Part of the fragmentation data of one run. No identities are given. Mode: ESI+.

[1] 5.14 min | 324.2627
large:
172.078 184.078 185.083 186.090 198.094 199.093 270.200
medium:
168.087 190.033 225.116

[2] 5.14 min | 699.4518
large:
315.110 407.276 503.251
medium:
169.053 211.134 333.131 408.281 409.299 504.257 553.336

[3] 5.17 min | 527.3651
large:
211.133 357.189 381.263
medium:
163.105 169.049 187.063 212.138 358.200 359.189 382.266

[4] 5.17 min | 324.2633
large:
159.071 172.083 173.087 184.082 185.092 186.101 198.100
medium:
183.070 199.093 228.148

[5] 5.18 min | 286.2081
large:
175.062 186.059 188.075
medium:
133.049 146.057 147.060 159.071 175.790 201.087 218.122

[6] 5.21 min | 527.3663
large:
211.134 357.191 381.262
medium:
169.044 187.057 358.190 363.252 382.263 415.236 464.427

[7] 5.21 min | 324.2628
large:
159.072 172.078 184.080 185.084 198.095
medium:
160.073 173.085 186.093 199.095 200.104

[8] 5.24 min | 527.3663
large:
211.134 357.191 381.264
medium:
187.063 212.140 358.191 382.271 383.274
small:
169.048 221.110

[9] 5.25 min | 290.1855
large:
175.065 288.202
medium:
134.066 146.063 159.069 172.075 173.071 176.078 185.082 227.061

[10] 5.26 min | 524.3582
large:
211.136 357.192 381.264
medium:
125.106 135.120 153.133 171.136 172.147 263.120 358.192

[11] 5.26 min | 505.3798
large:
153.130 171.142
medium:
95.087 97.067 111.122 135.122 154.133

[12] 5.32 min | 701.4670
large:
207.173 315.109 409.300 503.244 532.294 555.352 556.358
medium:
137.109 253.147 531.276

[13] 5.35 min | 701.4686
large:
315.107 409.294 555.353
medium:
212.139 316.108 333.116 357.187 410.299 503.245 504.258

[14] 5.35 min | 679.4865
large:
153.131 163.151 171.143 181.164 199.175
medium:
135.119 153.060 164.154 239.093 293.129

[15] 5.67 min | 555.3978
large:
211.133 357.190 409.296
medium:
169.058 193.125 239.163 358.182 385.230 407.281 553.311

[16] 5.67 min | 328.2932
large:
91.059 116.993 159.064 172.077 185.096 202.109 245.118 263.127 297.117 326.253

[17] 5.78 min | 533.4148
large:
153.131 163.151 171.141 181.160 199.170
medium:
97.105 101.064 135.125 182.165 200.178

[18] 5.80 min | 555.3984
large:
211.136 357.191 409.294
medium:
187.065 212.148 239.171 287.182 358.189 385.225 410.292

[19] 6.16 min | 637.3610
large:
337.027 393.091 581.246
medium:
131.086 147.122 189.160 306.150 351.162 525.183 582.246

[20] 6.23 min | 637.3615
large:
337.030 393.089 581.245
medium:
147.124 239.058 394.096 451.183 525.191 526.184 582.240

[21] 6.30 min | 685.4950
large:
315.195 360.125 373.456 440.231 441.422 496.248 497.257 608.412 665.492

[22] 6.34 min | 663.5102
large:
383.139 439.200 495.271 551.325 552.329 607.397
medium:
384.144 440.202 496.282 608.383

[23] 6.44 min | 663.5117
large:
383.137 439.204 495.264 496.276 551.331 552.327
medium:
327.081 440.209 497.270 607.391

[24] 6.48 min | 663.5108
large:
439.209 495.272 496.272 551.333 552.333 607.398
medium:
327.077 383.144 384.164 608.398

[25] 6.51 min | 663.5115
large:
439.208 495.268 551.333 552.333 607.394
medium:
307.113 383.145 496.267 608.389 609.388

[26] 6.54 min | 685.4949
large:
243.953 309.125 327.239 354.855 383.126 495.269 527.452 608.397 609.397 659.569

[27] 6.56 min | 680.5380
large:
495.270 551.330
medium:
365.187 383.140 439.204 496.278 552.339 607.388 608.383 663.451

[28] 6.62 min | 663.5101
large:
383.142 439.204 495.269 551.322 607.392
medium:
327.076 440.200 441.205 496.262 552.340

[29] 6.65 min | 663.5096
large:
439.207 495.265 551.333 607.397
medium:
327.083 383.144 440.211 496.276 552.337 608.397

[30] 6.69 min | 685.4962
large:
363.180 439.199 440.217 495.275 496.260 500.374 572.116 609.399 626.069 632.064

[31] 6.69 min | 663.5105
large:
383.145 439.204 495.267 551.332 552.330 607.388
medium:
327.082 440.205 496.270 608.400

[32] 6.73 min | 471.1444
large:
116.057 172.118
medium:
118.050 173.129 208.082 242.173 311.295 368.349 369.353 469.412

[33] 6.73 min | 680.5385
large:
439.203 495.265 496.267 551.325 607.396 663.452
medium:
186.129 440.207 552.317 608.399

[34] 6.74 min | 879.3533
large:
172.117 471.106 472.108 473.101
medium:
116.057 173.114 217.107 268.026 286.034
small:
475.096

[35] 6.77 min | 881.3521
large:
172.117 217.109 471.111 473.105
medium:
472.111 474.118
small:
178.037 215.138 219.112 464.908

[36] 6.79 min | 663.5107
large:
439.208 495.272 496.272 551.337
medium:
383.144 384.154 440.212 552.336 607.392 608.398

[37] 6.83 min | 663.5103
large:
439.206 495.267 551.330
medium:
383.143 384.146 440.212 496.269 552.337 607.392 608.393

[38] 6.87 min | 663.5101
large:
439.204 495.268 551.331
medium:
327.080 383.142 440.209 496.271 552.332 607.395 608.396

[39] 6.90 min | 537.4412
large:
175.158 371.208 525.467

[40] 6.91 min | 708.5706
large:
495.269 496.278 551.337 607.400 608.398
medium:
439.208 440.206 552.334 569.532 663.461

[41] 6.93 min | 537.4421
large:
124.111 143.108 369.209 370.226 495.309 528.262 534.545 535.295

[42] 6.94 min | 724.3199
large:
685.445
medium:
683.241 685.236 686.446
small:
684.245

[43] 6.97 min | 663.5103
large:
383.147 439.209 495.273 496.274 551.335
medium:
384.156 440.211 552.339 607.400 608.402

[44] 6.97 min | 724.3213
large:
685.445
medium:
683.239 685.240 686.445

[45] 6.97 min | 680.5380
large:
439.206 495.272 551.332 607.401 608.401
medium:
383.143 440.212 552.327 643.290 663.454

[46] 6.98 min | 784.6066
large:
122.100
medium:
118.125 123.103 125.114 162.131 184.076 355.029 413.269 552.330 685.431

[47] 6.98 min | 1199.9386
large:
537.402 538.403
medium:
539.405 577.340 685.440 686.446
small:
579.340

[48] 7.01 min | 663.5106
large:
383.144 439.209 495.272 551.334 552.338 607.399
medium:
327.079 384.148 496.278 608.399

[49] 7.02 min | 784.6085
large:
122.102
medium:
118.127 123.105 124.097 189.126 367.031 441.224 551.317 552.336 607.387

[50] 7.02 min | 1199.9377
large:
537.402 538.404
medium:
539.401 685.444 686.444

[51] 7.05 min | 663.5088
large:
383.154 439.205 440.214 495.268 496.271 551.336
medium:
384.134 552.325 607.398 608.400

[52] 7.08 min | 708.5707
large:
495.262 551.333 552.335 607.392 663.455
medium:
439.199 440.215 496.272 609.393 664.450

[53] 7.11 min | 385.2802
large:
160.999 273.125
medium:
102.014 162.992 274.131 275.120 312.294 344.347 355.279
small:
324.325

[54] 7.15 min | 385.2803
large:
102.015 160.999 273.124
medium:
118.977 162.002 274.126 275.121
small:
162.995

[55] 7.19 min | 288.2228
large:
175.064 186.063 286.186
medium:
147.068 159.071 160.072 172.079 174.060 184.075 202.086

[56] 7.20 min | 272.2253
large:
159.074 172.086 184.077 185.082 186.092 270.192
medium:
145.058 169.090 199.098 200.070

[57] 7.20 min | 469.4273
large:
172.120
medium:
286.067 287.041 456.427 467.276

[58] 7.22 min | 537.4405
large:
245.129 273.342 286.193 315.048 317.917 330.079 478.992 505.435 534.503 535.388

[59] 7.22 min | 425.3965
large:
423.324
medium:
116.050 289.997 311.022 363.144 393.286 407.306

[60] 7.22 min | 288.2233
large:
175.066 186.061 188.076 286.183
medium:
146.067 147.072 159.074 172.075 191.085 201.081

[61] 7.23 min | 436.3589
large:
325.187 380.264 421.297
medium:
107.970 158.972 217.107 233.114 365.273 381.263 395.261

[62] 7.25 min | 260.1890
large:
175.065
medium:
146.064 147.070 172.084 176.073 186.059 188.072 189.080 201.116 258.142

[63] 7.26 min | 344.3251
large:
328.266
medium:
245.182 260.203 289.225 301.217 329.275 330.277 342.248

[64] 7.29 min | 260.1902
large:
134.057 147.073 175.065 186.059
medium:
159.070 172.081 188.067 198.099 202.081 218.252

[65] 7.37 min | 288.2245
large:
146.064 175.065 186.059 188.070 286.178
medium:
147.067 159.075 174.075 189.074 198.090

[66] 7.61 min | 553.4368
large:
313.183
medium:
197.175 244.139 263.187 312.169 314.181 315.191 424.363 550.610 551.624

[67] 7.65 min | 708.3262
large:
667.236 669.235
medium:
301.029 333.031 383.081 651.207 652.195 653.191 668.237 670.240

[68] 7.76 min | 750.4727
large:
709.378 710.379 711.382
medium:
260.152 266.087 615.492 616.509 654.323 693.357 712.419

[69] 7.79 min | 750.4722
large:
709.387
medium:
122.101 252.914 615.570 667.235 693.345 710.391 711.224 711.382 712.379

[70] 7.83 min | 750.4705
large:
709.382 710.385 711.376
medium:
271.101 287.181 387.229 631.439 693.419 694.377 712.363

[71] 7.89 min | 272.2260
large:
158.065 159.068 184.084 185.088 270.187
medium:
160.067 168.076 170.065 172.083 242.154

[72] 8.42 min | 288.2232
large:
175.067 186.063 286.194
medium:
92.066 147.068 159.071 174.060 176.054 190.083 202.096

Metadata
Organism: Pseudomonas aeruginosa
Acquired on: microTOF LC
Extract: ethyl acetate/methanol
Strain: PA14
Genotype: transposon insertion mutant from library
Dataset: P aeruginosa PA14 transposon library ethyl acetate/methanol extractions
